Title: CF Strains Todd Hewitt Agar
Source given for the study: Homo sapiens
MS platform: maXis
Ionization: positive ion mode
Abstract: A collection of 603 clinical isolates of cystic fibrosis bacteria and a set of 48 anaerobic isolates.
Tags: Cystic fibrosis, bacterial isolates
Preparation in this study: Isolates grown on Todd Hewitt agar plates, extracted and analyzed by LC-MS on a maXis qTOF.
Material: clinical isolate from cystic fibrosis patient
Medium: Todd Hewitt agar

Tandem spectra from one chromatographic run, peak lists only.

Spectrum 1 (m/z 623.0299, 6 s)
#m/z;relative abundance (%)
250.0016;41
330.9774;46
373.9709;30
393.9707;47
413.9751;36
414.9647;32
454.8183;48
455.9807;59
475.9959;67
477.9899;48
540.0028;66
541.0118;45
558.0129;38
587.9627;42
623.0283;100

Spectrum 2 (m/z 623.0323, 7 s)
#m/z;relative abundance (%)
99.0133;31
125.9909;29
212.9131;35
218.9217;30
293.0568;32
342.9499;31
393.9762;36
423.9291;31
475.9795;23
477.9850;100
540.0010;48
558.0163;28
585.0740;31
623.0303;78

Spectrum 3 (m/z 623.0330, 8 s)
#m/z;relative abundance (%)
269.9411;31
289.9417;26
350.9453;21
411.9899;19
413.9857;20
455.9892;53
475.9875;45
477.9857;40
540.0070;100
623.0303;68

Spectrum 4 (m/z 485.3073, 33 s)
#m/z;relative abundance (%)
84.0412;7
86.0963;11
109.0405;7
113.0413;7
125.8308;8
129.1021;29
131.1171;11
133.0590;13
147.1146;10
148.0616;10
152.1066;13
208.0961;14
214.1461;8
222.0444;8
225.1225;9
226.1517;17
228.1405;9
235.1210;18
242.1493;14
244.1636;100
245.1716;13
256.1093;9
277.0881;8
317.0792;7
354.2171;10
355.1959;10
381.1476;8
485.3084;8

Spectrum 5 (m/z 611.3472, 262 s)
#m/z;relative abundance (%)
84.0440;6
86.1003;6
136.0773;8
173.1290;8
197.1292;18
215.1380;7
227.0977;15
229.1527;10
239.1828;5
242.1474;10
245.1129;100
246.1152;15
247.1150;8
265.1482;6
292.1726;8
295.1882;9
296.1955;8
329.1752;7
344.1788;7
355.1593;8
356.1428;6
365.2250;6
395.2659;8
492.3311;7
555.3317;6
561.2364;8
583.3187;7
609.3320;11

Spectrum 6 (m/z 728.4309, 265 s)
#m/z;relative abundance (%)
86.0982;12
116.0722;12
157.1196;12
174.1481;13
180.0793;12
217.1304;19
229.1547;29
230.1269;15
244.1319;18
245.1285;14
256.1611;27
258.1322;12
312.1819;17
344.1807;19
360.1868;15
365.2173;13
376.2231;15
383.7179;13
384.2009;12
428.2085;16
453.2494;13
473.2771;100
474.2836;55
475.2851;13
510.2661;13
621.3516;13
644.4308;13
726.3427;19

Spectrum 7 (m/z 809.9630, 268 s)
#m/z;relative abundance (%)
230.1675;4
244.1298;6
245.1420;5
263.1360;5
288.8180;5
299.1969;3
308.3402;3
317.1465;3
326.2081;5
344.1752;6
360.1900;100
360.2906;4
361.1924;29
362.1984;6
362.2331;3
392.2061;3
441.2020;4
459.2590;16
460.2512;4
527.2001;3
553.3328;5
559.2029;4
626.3937;4
651.4129;4
680.8571;3
764.4343;4
779.3068;4
806.4282;5

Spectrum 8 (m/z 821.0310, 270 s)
#m/z;relative abundance (%)
171.8842;6
200.1600;15
228.1570;7
230.1366;7
244.1477;9
245.1370;9
263.1665;11
311.1935;6
344.2152;14
360.1673;6
360.2259;100
361.2281;33
410.2731;7
459.3042;11
583.3954;6
609.4163;6
626.4221;7
669.4232;6
707.4612;14
707.9612;18
708.4457;7
708.4856;7
709.1017;6
725.4903;23
746.4966;6
759.4855;6
764.4629;6
775.4681;7

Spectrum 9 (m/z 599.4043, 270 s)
#m/z;relative abundance (%)
120.0948;7
169.1499;9
197.1464;9
212.1293;5
217.1523;7
229.1766;8
230.1334;12
245.1546;5
279.1974;6
296.2222;10
297.2257;5
298.2002;6
331.1953;17
342.2112;11
360.2245;7
363.2480;7
376.2570;25
377.2610;8
395.2957;10
397.2825;6
398.2815;5
411.7775;7
430.2712;5
473.3203;100
474.3227;35
484.3218;5
527.3326;6
572.3976;5

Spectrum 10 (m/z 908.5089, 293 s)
#m/z;relative abundance (%)
165.0362;18
207.0912;19
215.0768;19
230.1106;39
265.8869;25
312.1595;19
316.1281;17
326.1676;18
344.1820;100
396.7473;20
454.1954;19
457.2636;22
473.2693;32
583.3237;24
638.3355;17
654.3497;20
665.8209;25
683.5316;23
731.8123;24
764.3915;18
767.4055;21
768.7994;16
788.2180;19
792.0849;20
821.4852;20
863.4357;17
905.4376;21
908.5120;19

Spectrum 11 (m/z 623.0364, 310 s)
#m/z;relative abundance (%)
116.0734;41
135.0034;40
168.1072;40
183.1439;42
205.0736;41
211.1466;41
230.1118;90
266.0911;55
273.1356;50
296.0353;42
301.1251;42
310.2179;43
324.2024;40
326.2067;42
345.8127;60
359.1634;79
360.1813;40
381.0122;43
404.8820;43
426.1998;43
446.2527;43
473.0409;41
513.4971;43
531.7201;44
533.2293;40
540.0079;43
605.4684;42
623.0287;100

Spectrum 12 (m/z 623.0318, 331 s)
#m/z;relative abundance (%)
113.0076;100
131.0016;66
133.0839;59
149.0221;81
186.9922;64
202.1094;56
203.9534;85
230.1629;65
232.9338;65
247.9344;75
269.9442;60
282.0909;66
377.0528;68
415.9608;64
436.8911;80
443.3010;62
451.0612;69
454.1358;61
475.0620;65
476.0013;86
487.6665;64
493.9953;59
506.0417;60
525.0027;69
539.9522;57
539.9846;58
558.0240;59
623.0298;78

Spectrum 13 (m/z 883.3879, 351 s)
#m/z;relative abundance (%)
156.0798;5
181.9945;5
208.0565;4
257.1113;4
262.9389;5
282.1714;4
297.1310;5
305.2036;4
325.2773;4
341.8172;5
352.2006;4
404.8143;3
409.6805;5
430.9988;4
450.4708;4
451.1588;5
453.1872;100
453.9783;5
454.1945;24
455.1976;13
506.9550;6
533.2618;4
568.3326;3
591.4340;4
671.4242;4
686.3778;4
755.1033;4
823.3726;4

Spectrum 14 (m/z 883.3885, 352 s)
#m/z;relative abundance (%)
151.0081;11
176.0606;15
247.0216;12
325.2774;13
330.3235;12
347.2229;12
349.0070;12
352.0104;10
416.9837;11
417.2557;11
453.1890;100
453.2769;13
454.1903;39
454.2381;15
454.2762;12
455.1953;15
497.9141;13
545.7659;10
563.8395;10
625.1437;12
665.0368;11
695.0089;12
698.8452;12
699.9334;11
752.9910;11
811.9641;11
815.2586;11
845.9664;12

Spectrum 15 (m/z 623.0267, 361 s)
#m/z;relative abundance (%)
124.0820;67
128.0662;48
191.0728;43
248.9715;42
251.7931;40
299.2625;53
309.1996;46
321.1668;41
342.7656;39
350.0470;50
353.9632;43
357.1908;41
361.8420;38
364.0007;45
373.9709;45
375.2483;45
391.8088;41
402.8044;40
407.9436;45
472.7552;63
477.9974;58
489.3273;49
493.0546;57
500.9876;39
519.9951;40
531.1194;57
540.0087;100
562.0933;44

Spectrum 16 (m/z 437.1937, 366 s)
#m/z;relative abundance (%)
112.0337;13
118.1302;9
131.0068;10
140.1072;9
146.9611;11
164.9891;15
165.1106;13
180.7953;11
183.1552;11
193.1288;11
196.1045;12
198.0328;11
203.0352;11
203.9795;10
215.0540;9
232.9284;12
249.1951;9
256.8727;9
260.0989;9
273.1357;10
282.7164;10
287.2166;13
303.1242;22
323.8990;10
329.0534;9
377.1851;14
433.2269;9
437.1932;100

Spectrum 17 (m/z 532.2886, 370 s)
#m/z;relative abundance (%)
97.0783;8
118.0823;6
119.0863;17
120.0868;7
136.0819;6
146.0920;6
156.8879;9
225.0257;8
231.1412;7
253.0123;6
277.0652;9
291.1067;7
303.1301;10
320.8607;6
347.0093;6
351.0298;7
367.0300;9
368.9077;7
377.9976;10
382.9509;8
406.0468;8
437.1945;100
437.2795;7
438.1992;68
439.1939;22
440.2020;6
443.8538;7
444.8511;6

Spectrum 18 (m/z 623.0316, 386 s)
#m/z;relative abundance (%)
115.0944;51
213.1944;55
248.9746;44
257.7520;36
266.9347;45
274.9744;48
293.1996;37
307.7158;37
311.1602;45
357.1418;37
383.2075;39
392.8837;40
393.9748;41
396.9528;38
402.8163;40
411.1579;38
413.9804;39
415.0448;56
416.3134;45
421.1950;36
427.9866;38
429.0483;40
444.1551;42
455.1826;37
486.0084;42
541.0012;36
542.0883;37
623.0244;100

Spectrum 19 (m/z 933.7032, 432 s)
#m/z;relative abundance (%)
141.0755;7
162.0262;9
251.1279;7
319.1936;7
320.9531;7
336.0052;9
337.2036;47
337.2526;12
339.1552;14
343.2211;25
355.2168;41
355.2598;8
356.2156;21
373.2277;39
396.2402;6
537.3960;7
599.4352;12
617.4429;16
618.4443;17
620.3207;9
631.0864;7
635.4556;100
636.4578;47
636.5415;8
637.4598;12
638.4660;16
639.4402;8
657.4548;7

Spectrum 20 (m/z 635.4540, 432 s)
#m/z;relative abundance (%)
133.0861;10
165.0846;10
240.1614;12
289.8800;12
304.1761;9
306.8237;16
312.1148;10
319.1913;26
320.1993;27
330.2218;10
333.2398;10
335.2170;21
335.3350;11
336.2546;11
337.1008;21
337.2036;100
338.1110;12
338.2041;61
338.2682;11
339.2268;9
339.2689;10
355.2144;57
356.1020;12
356.2146;31
359.2074;11
360.2254;12
378.2232;11
527.2734;9

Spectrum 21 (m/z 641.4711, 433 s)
#m/z;relative abundance (%)
89.0581;4
148.9823;4
158.8761;5
172.8753;6
177.0985;3
193.1282;5
249.2822;4
295.1533;4
309.1996;4
321.2391;10
337.0956;4
341.1408;4
341.1954;5
341.2051;5
343.2205;100
344.2199;26
345.2204;4
350.6721;5
356.2258;4
360.2178;5
377.1492;4
404.1461;4
448.3883;5
454.9113;4
486.1618;4
562.3998;3
614.2408;3
639.4991;6

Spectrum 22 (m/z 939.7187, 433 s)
#m/z;relative abundance (%)
154.0547;4
231.1230;5
232.1183;5
300.0126;4
319.3525;4
321.2420;8
337.3840;4
338.1988;4
339.1463;3
343.2226;100
344.2213;22
344.3095;6
355.2097;4
356.2146;4
444.2641;4
467.1932;4
516.3026;4
524.3059;3
556.3159;4
560.7039;4
613.1377;4
615.2562;4
636.4463;6
637.4713;6
641.4659;5
642.4646;11
644.0871;3
773.3418;4

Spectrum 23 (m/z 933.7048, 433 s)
#m/z;relative abundance (%)
246.9118;12
318.9583;13
321.2370;12
334.8656;15
337.2036;37
338.9743;13
339.2928;14
340.1795;9
343.2201;17
343.2848;13
345.2212;10
355.0956;13
355.2125;24
373.2311;11
374.2593;12
378.1266;12
455.2378;9
538.4888;11
542.5143;14
576.5840;11
617.4479;28
635.0880;13
635.4513;100
636.4598;40
637.2490;16
637.4694;13
638.4489;12
859.3683;10

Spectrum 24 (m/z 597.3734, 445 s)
#m/z;relative abundance (%)
108.8664;3
174.0721;3
281.2406;3
297.1106;4
301.0263;3
301.1416;22
303.1409;4
319.2230;100
320.2272;26
320.8754;3
321.2309;13
324.1813;3
352.1259;4
378.0422;3
473.0155;3
509.2630;4
595.3820;13

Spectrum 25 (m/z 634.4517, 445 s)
#m/z;relative abundance (%)
89.0611;16
124.9962;12
181.0625;15
212.2178;14
221.1069;14
229.1661;19
267.0521;13
292.2345;13
319.2278;28
335.1996;13
336.2500;12
336.2791;12
337.1074;35
339.1616;15
341.2080;100
341.2479;13
353.1978;33
354.2015;13
356.1927;12
357.2665;15
371.2149;15
372.2106;16
375.2144;12
424.6709;15
515.1523;13
618.4418;13
631.7719;14
632.4288;16

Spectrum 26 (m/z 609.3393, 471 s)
#m/z;relative abundance (%)
100.1240;13
213.1364;9
244.8699;8
266.1103;8
305.0954;14
337.1101;8
343.2126;8
346.1895;12
366.9307;11
367.1172;9
381.1516;10
401.2020;9
415.2554;10
420.7422;9
427.0452;8
443.2003;7
448.9692;9
458.8671;7
459.2462;11
468.3799;9
472.3532;7
479.2347;11
480.1839;9
484.1562;9
530.1804;9
589.7325;8
607.4015;8
609.3367;100

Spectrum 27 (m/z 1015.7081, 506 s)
#m/z;relative abundance (%)
140.0689;3
218.9212;3
222.7823;5
230.7781;3
291.9104;4
353.2618;4
363.3366;4
415.2588;3
427.1801;3
597.9379;4
602.5306;4
607.3908;3
609.0970;3
650.1087;4
660.7147;4
682.3400;4
683.7740;4
685.4348;100
685.5790;4
686.4411;48
686.5931;3
687.0164;3
687.4360;12
688.4516;5
736.5180;3

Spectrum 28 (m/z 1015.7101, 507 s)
#m/z;relative abundance (%)
283.2535;5
353.2687;4
354.2649;6
354.9695;4
358.9206;3
450.7903;3
487.0250;3
589.9830;3
613.2008;3
647.4456;3
685.4346;100
685.6752;4
686.4367;34
687.4450;13
688.4377;4
688.4684;6
703.4403;4
762.4390;3

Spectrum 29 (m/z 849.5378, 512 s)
#m/z;relative abundance (%)
145.0893;5
184.0739;8
201.1072;5
204.0583;5
215.1785;5
255.9070;5
293.0190;5
299.2451;5
301.1135;6
353.2683;5
364.1447;5
409.2493;5
412.0652;6
465.3477;12
519.0383;5
519.2589;100
520.2617;45
521.2593;15
538.2532;5
549.4830;5
551.5106;11
687.0641;6
696.5543;6
737.4418;6
753.5295;6
762.4946;5
779.6009;5
847.5452;5

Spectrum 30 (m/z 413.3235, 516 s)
#m/z;relative abundance (%)
81.0683;11
92.0563;7
95.0868;14
121.0317;14
124.0464;12
126.0605;14
141.1037;14
184.8911;12
189.0090;7
198.1355;8
249.2881;7
263.0963;7
266.0826;10
272.2285;8
284.0873;9
300.2602;9
301.1324;12
311.7318;12
313.2042;10
351.2006;19
352.3601;15
371.1749;7
373.1713;10
411.3147;9
411.3550;14
411.3831;10
413.3204;100

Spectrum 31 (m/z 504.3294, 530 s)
#m/z;relative abundance (%)
63.0260;13
107.0549;16
121.0998;16
122.0950;13
124.1065;14
141.0639;15
163.1097;17
173.1210;14
183.1387;13
190.1256;39
195.8175;14
216.2212;14
218.1134;16
236.1258;49
237.1337;24
254.1375;18
254.1671;16
256.2608;14
280.0315;15
305.1723;15
321.2456;15
332.1813;22
392.2047;17
444.3126;23
445.4051;19
448.3173;17
456.4098;13
504.3310;100

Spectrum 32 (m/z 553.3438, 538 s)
#m/z;relative abundance (%)
144.1091;10
166.0897;8
223.0664;14
224.0657;14
225.0398;8
253.0815;8
256.8174;8
258.1508;8
267.1650;9
295.8398;9
299.0594;11
301.0530;10
301.2101;100
323.1682;8
331.2192;9
355.0645;22
356.0722;12
357.0771;13
371.1694;9
378.2215;10
416.1751;9
484.2958;8
543.0139;8
550.6281;17
551.3627;16
551.3713;17
551.4935;10
553.3501;12

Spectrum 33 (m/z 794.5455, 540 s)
#m/z;relative abundance (%)
81.0237;14
101.0591;14
122.0224;12
130.1580;66
131.0918;12
132.1010;46
141.0685;12
151.0885;14
185.8657;14
221.1739;19
232.1305;16
236.1645;13
251.1812;20
341.1665;13
405.3299;13
446.7397;14
452.2314;18
495.2568;17
504.7054;14
523.5006;13
551.3253;83
552.3335;47
607.3907;100
608.3939;61
609.3740;16
663.4531;74
664.4583;42
664.5162;13

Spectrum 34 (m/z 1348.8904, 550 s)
#m/z;relative abundance (%)
258.8896;6
381.3304;6
382.2937;8
489.8333;6
503.3489;10
579.8732;6
629.6842;8
630.8520;6
661.2069;7
664.4633;7
665.4667;6
683.3130;7
685.1954;8
685.4347;100
685.5079;11
686.4385;51
686.5106;7
687.4380;36
687.5026;8
688.4725;6
689.8085;5
704.0198;7
704.4313;7
826.5865;6
990.3303;7
1074.9755;6
1321.6179;6
1348.8909;7

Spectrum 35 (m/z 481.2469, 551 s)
#m/z;relative abundance (%)
87.0454;13
102.9443;10
121.0624;8
143.0801;8
149.1303;8
170.1028;8
177.0852;7
181.0835;8
193.1419;9
212.1160;7
225.1747;10
233.1097;9
265.0671;10
275.0832;9
276.0798;8
293.0870;8
299.2761;11
309.1227;9
349.2032;14
350.0246;10
383.1802;8
425.1852;13
439.3376;9
446.2649;8
472.2971;9
479.2696;9
479.3349;9
481.2484;100

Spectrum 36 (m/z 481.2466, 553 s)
#m/z;relative abundance (%)
164.0721;12
169.0026;11
171.0920;9
177.1672;13
193.1170;8
214.1068;9
218.0928;9
227.0639;8
248.1033;12
254.0788;12
275.0817;8
314.1233;9
332.1774;9
333.1760;9
349.1919;9
362.3639;8
366.1923;8
391.1990;10
391.2737;13
403.2871;10
404.2098;8
425.1778;10
428.2209;8
435.3259;12
449.1082;9
471.4549;9
479.3304;9
481.2465;100

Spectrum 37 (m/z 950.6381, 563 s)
#m/z;relative abundance (%)
47.9511;7
97.1077;6
115.0817;9
138.9703;5
155.1497;7
166.0925;6
175.0700;5
178.1026;6
234.0700;8
242.8438;7
285.1308;11
285.9168;7
286.1803;47
287.1367;7
287.1829;9
287.8596;6
288.1936;100
289.1998;17
339.2856;6
379.3145;6
406.9687;6
435.1147;6
484.0604;7
551.5045;6
566.6368;7
608.3774;7
686.4366;5
733.3348;6

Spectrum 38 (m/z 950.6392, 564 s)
#m/z;relative abundance (%)
94.0701;5
98.0386;6
169.8206;6
186.0558;7
208.9119;5
231.9279;6
285.1613;5
286.1309;9
286.1781;33
287.1601;6
287.1873;12
288.1957;100
289.1194;6
289.1995;20
290.1648;5
290.2054;5
291.1821;5
292.1559;5
338.3857;7
361.2907;5
444.9019;6
552.4996;6
687.4595;5
702.7815;6
753.4764;5
782.5469;5
839.4797;6
865.2889;5

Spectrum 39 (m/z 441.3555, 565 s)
#m/z;relative abundance (%)
84.0798;9
89.9536;14
90.9916;9
96.0919;12
100.0407;8
107.9103;10
109.0989;8
123.1187;13
182.8969;11
229.1482;8
230.2539;9
259.0660;10
285.2354;12
299.1600;9
299.2716;13
301.1161;8
324.9981;9
332.9230;14
336.2793;10
341.2077;10
344.6534;11
353.1903;11
353.6724;14
375.2492;9
385.1645;10
399.2344;14
439.4983;23
441.3517;100

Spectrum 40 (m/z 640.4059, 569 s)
#m/z;relative abundance (%)
87.0442;40
87.0581;27
107.9655;27
114.0748;28
123.0474;21
145.0851;25
172.1019;22
175.1353;23
187.0024;25
189.1671;25
200.1210;49
203.1262;37
204.1400;20
229.1469;20
230.1440;31
252.2719;24
265.0695;25
267.0864;27
279.1792;21
283.2560;33
316.1974;23
388.2270;28
425.7385;21
439.8405;27
524.7230;22
584.4323;21
637.1858;23
640.4095;100

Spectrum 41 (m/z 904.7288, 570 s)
#m/z;relative abundance (%)
140.0663;7
163.1028;9
166.1275;9
173.0786;7
227.0662;7
241.1114;11
241.1776;8
241.2035;7
242.2826;100
242.9443;8
243.1054;9
243.2873;24
244.1325;7
244.2971;8
246.1519;9
261.1631;8
324.1187;8
372.1726;8
523.3759;8
607.3875;12
608.4051;7
609.4079;7
663.4475;17
663.5406;8
664.4464;17
685.0314;7
686.4483;10
762.4264;8

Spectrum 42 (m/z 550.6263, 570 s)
#m/z;relative abundance (%)
93.0697;12
95.0865;11
99.0880;15
109.0983;12
121.0970;11
124.1170;11
158.1247;12
168.0807;11
185.0775;28
205.0443;13
207.0756;13
244.1263;11
245.1042;13
252.1614;18
262.2837;11
282.9218;11
315.2226;11
383.1906;12
394.7958;11
405.3004;12
437.2220;11
437.9996;11
439.2862;12
459.0020;13
491.3319;16
513.3643;13
547.3738;14
550.6254;100

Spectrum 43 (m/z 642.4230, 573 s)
#m/z;relative abundance (%)
87.0463;16
99.0805;22
144.0759;20
153.1628;13
177.1125;14
205.1048;14
210.1231;15
229.1416;15
255.1623;15
267.0939;14
291.2083;15
315.2761;20
341.3759;12
342.7877;16
375.1328;14
389.2396;13
414.2413;13
491.4359;13
506.2966;14
547.3126;14
552.3188;12
563.3855;15
568.4125;12
570.8559;13
639.4080;49
640.4066;100
640.9104;56
642.4279;16

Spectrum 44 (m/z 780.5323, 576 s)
#m/z;relative abundance (%)
114.0944;8
116.0756;10
118.0879;22
122.0906;7
203.1283;8
264.3010;7
427.9789;7
468.3186;8
495.2643;23
496.2766;17
504.0408;7
526.2703;8
551.3260;49
551.4648;7
552.3299;25
552.4970;8
553.3278;12
566.3297;8
607.3926;45
607.4936;10
608.3903;36
663.4479;100
664.4570;27
664.5481;7
665.4458;10
681.4441;7
708.4368;8
780.5272;11

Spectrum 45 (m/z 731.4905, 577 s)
#m/z;relative abundance (%)
87.0455;5
117.0951;4
123.1156;5
140.1446;5
184.0728;13
203.1424;6
233.1859;6
239.2476;6
242.8463;4
266.2502;5
324.1740;4
352.8052;5
364.1718;5
388.2563;5
421.2568;5
589.5159;8
591.5325;6
592.5345;10
594.5467;4
605.1459;4
607.3958;5
672.2125;4
685.4283;16
686.4371;87
687.4417;100
687.5439;4
688.4442;22
728.4931;10

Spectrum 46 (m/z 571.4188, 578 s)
#m/z;relative abundance (%)
121.1019;10
131.0826;11
132.1065;12
149.0598;9
155.0310;11
174.1034;9
184.8888;11
186.1207;9
200.1276;9
229.9761;8
230.1148;8
239.1675;10
253.1421;9
283.2575;8
284.2694;8
299.1698;8
333.1982;9
346.1381;8
409.7648;10
411.3357;8
417.2432;10
435.2139;9
447.2780;12
485.3385;8
562.5652;8
569.3056;9
569.4561;8
571.4202;100

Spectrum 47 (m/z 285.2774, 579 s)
#m/z;relative abundance (%)
103.0754;8
106.0636;7
106.0841;9
125.8643;8
129.0676;9
130.0713;11
133.0563;8
142.0618;9
146.0613;19
147.0658;19
150.1321;9
158.0661;10
172.0782;9
175.0631;100
176.0647;14
177.0005;12
180.0818;8
186.0545;49
187.0590;22
188.0701;58
189.0747;20
200.0731;14
201.0819;7
202.0905;14
211.0952;7
224.1378;7
240.1737;7
244.0712;8

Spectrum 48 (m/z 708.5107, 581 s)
#m/z;relative abundance (%)
117.0928;5
131.0710;5
157.1144;6
268.1669;5
305.1578;5
327.0812;5
397.2734;5
439.2065;14
495.2641;55
496.2683;33
497.2701;6
508.1580;5
536.8474;5
537.5155;8
551.3279;76
552.3330;35
553.3465;12
607.3887;100
608.3934;42
609.0863;5
609.3951;7
663.3073;5
663.4523;76
663.5764;5
664.4565;34
665.4589;15
687.4653;5
708.5062;6

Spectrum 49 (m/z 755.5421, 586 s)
#m/z;relative abundance (%)
117.0911;43
146.0034;21
175.1319;100
175.1730;26
184.0726;50
186.1241;61
187.1293;27
195.1478;22
200.1250;29
215.1567;30
233.1735;69
234.1859;23
251.1725;26
270.7030;25
273.1840;31
302.2071;26
302.7015;25
331.2238;25
494.2967;21
539.3713;22
650.5421;21
663.4685;49
664.4481;35
685.4359;27
710.1422;21
737.4896;21
753.4697;26
753.5312;29

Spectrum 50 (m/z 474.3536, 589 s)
#m/z;relative abundance (%)
93.0258;8
97.1036;9
113.0919;7
119.9929;8
125.0590;7
135.0493;8
137.0597;7
149.0330;8
165.0894;7
172.1140;7
195.0721;8
202.1655;7
205.0930;8
305.1305;13
307.1019;7
311.1913;8
324.8713;7
361.1900;12
362.1959;12
362.2288;38
363.2352;12
365.1887;13
393.9951;8
413.2695;7
471.3342;14
472.3871;7
472.4822;7
474.3544;100

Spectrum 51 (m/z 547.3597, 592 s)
#m/z;relative abundance (%)
87.0454;16
123.0412;16
133.0839;12
139.0968;16
157.0833;100
158.0860;12
163.1110;11
236.1518;11
238.1386;12
248.2005;11
249.1566;15
275.0635;13
277.1445;13
291.1201;14
298.3484;11
301.1383;32
361.1542;12
362.1560;13
368.9862;12
392.2733;13
413.2657;35
413.3201;13
414.2675;32
478.2693;11
544.4422;12
545.2125;12
545.4197;16
545.6024;14
